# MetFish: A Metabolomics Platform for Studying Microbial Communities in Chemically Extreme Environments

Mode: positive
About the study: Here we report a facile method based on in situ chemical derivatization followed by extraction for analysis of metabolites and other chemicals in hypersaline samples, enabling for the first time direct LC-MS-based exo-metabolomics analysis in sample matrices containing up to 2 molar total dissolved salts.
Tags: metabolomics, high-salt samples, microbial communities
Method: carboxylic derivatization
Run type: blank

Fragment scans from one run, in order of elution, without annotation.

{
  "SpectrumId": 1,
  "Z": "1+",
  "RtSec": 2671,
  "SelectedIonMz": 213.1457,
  "productMz": [213.146,69.070],
  "intensity": [100,1]
}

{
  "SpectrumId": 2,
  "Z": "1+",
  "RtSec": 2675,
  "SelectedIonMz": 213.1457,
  "productMz": [213.146,83.085,185.071,206.907,89.937],
  "intensity": [100,1,1,1,1]
}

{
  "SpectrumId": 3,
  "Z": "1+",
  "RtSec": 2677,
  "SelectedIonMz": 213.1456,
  "productMz": [213.146,74.997,150.903,184.229,148.064],
  "intensity": [100,1,1,1,1]
}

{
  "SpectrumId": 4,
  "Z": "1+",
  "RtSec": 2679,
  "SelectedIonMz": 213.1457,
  "productMz": [213.146,57.071,95.943,81.070,201.942],
  "intensity": [100,1,1,1,1]
}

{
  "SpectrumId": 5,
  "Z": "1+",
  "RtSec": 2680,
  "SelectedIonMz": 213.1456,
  "productMz": [213.146,88.076,57.070,102.001],
  "intensity": [100,1,1,1]
}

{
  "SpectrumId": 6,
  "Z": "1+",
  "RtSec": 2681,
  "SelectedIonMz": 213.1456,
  "productMz": [213.146,121.100],
  "intensity": [100,1]
}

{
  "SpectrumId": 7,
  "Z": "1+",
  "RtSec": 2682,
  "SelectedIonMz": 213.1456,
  "productMz": [213.146,185.071,102.001,141.000,111.899],
  "intensity": [100,1,1,1,1]
}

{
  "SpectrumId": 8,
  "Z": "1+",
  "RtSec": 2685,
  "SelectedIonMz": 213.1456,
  "productMz": [213.146,213.109,213.065],
  "intensity": [100,13,12]
}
